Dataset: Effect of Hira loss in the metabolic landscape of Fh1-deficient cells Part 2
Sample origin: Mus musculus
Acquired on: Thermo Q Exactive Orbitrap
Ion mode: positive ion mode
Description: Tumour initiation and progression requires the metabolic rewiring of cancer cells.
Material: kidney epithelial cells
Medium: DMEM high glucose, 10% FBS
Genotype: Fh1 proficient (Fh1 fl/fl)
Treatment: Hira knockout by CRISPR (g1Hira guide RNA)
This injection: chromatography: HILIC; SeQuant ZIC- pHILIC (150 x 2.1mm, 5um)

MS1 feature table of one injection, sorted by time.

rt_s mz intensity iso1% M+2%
719 292.114 2.3e5 - -
719 841.105 2.3e5 - -
719 689.203 1.9e5 - -
719 329.159 1.1e5 - -
720 403.232 1.0e6 - -
720 630.070 4.3e5 - -
720 324.059 4.1e5 - -
720 196.080 2.6e5 - -
720 212.078 2.2e5 - -
720 814.146 2.1e5 - -
720 888.902 1.8e5 - -
720 274.092 1.7e5 - -
720 445.112 1.5e5 - -
720 112.050 1.2e5 - -
720 245.150 1.2e5 - -
720 166.086 1.2e5 - -
720 184.144 1.1e5 - -
720 237.996 1.1e5 - -
720 292.103 1.1e5 - -
720 431.198 1.1e5 - -
720 486.281 1.1e5 - -
720 131.053 1.0e5 - -
721 615.154 4.9e5 27 -
721 212.109 2.9e5 - -
721 746.384 2.4e5 - -
721 116.107 1.3e5 - -
721 168.069 1.2e5 - -
721 252.003 1.0e5 - -
723 262.103 9.8e5 14 -
723 164.067 2.0e5 - -
723 814.055 2.0e5 - -
723 212.182 1.7e5 - -
723 342.202 1.4e5 - -
723 142.123 1.4e5 - -
724 232.140 5.7e5 - -
724 235.080 2.9e5 - -
724 639.072 1.7e5 - -
724 139.018 1.6e5 - -
724 216.066 1.6e5 - -
724 746.468 1.5e5 - -
724 895.363 1.2e5 - -
724 275.103 1.2e5 - -
725 146.165 1.1e6 - -
725 330.073 5.2e5 - -
725 382.200 3.0e5 - -
725 236.073 1.7e5 - -
725 473.191 1.4e5 - -
725 251.175 1.0e5 - -
725 709.791 9.8e4 - -
726 450.018 5.6e5 - -
726 250.051 4.2e5 - -
726 212.081 3.0e5 - -
726 188.176 2.3e5 - -
726 111.066 1.9e5 - -
726 401.195 1.8e5 - -
726 349.054 1.5e5 - -
726 611.102 1.4e5 - -
726 299.163 1.3e5 - -
726 261.121 1.2e5 - -
726 472.000 1.2e5 - -
726 506.296 1.1e5 - -
726 129.139 1.1e5 - -
726 259.154 1.1e5 - -
726 610.184 1.0e5 - -
728 123.040 2.6e5 - -
728 432.068 1.3e5 - -
728 239.149 1.2e5 - -
728 109.076 1.2e5 - -
729 639.124 9.0e5 - -
729 247.094 1.1e5 - -
730 144.982 7.0e5 - -
730 357.055 1.9e5 - -
730 233.042 1.9e5 - -
730 142.026 1.2e5 - -
730 158.096 1.1e5 - -
731 335.073 1.2e6 9 -
731 204.087 1.1e6 - -
731 132.077 7.9e5 - -
731 144.065 2.6e5 - -
731 709.933 1.0e5 - -
731 209.059 9.8e4 - -
733 221.077 5.5e5 - -
733 138.055 4.4e5 - -
733 268.103 2.0e5 - -
734 336.894 8.1e5 - -
734 433.887 6.6e5 - -
734 353.920 2.0e5 - -
734 116.011 1.4e5 - -
734 357.934 1.4e5 - -
734 176.961 1.0e5 - -
734 514.837 1.0e5 - -
735 140.011 9.0e5 - -
735 196.961 3.2e5 - -
736 248.088 4.5e5 - -
736 146.980 3.5e5 - -
736 658.741 1.2e5 - -
736 392.914 1.2e5 - -
738 134.027 1.6e5 - -
739 338.076 6.8e5 - -
739 245.056 3.8e5 - -
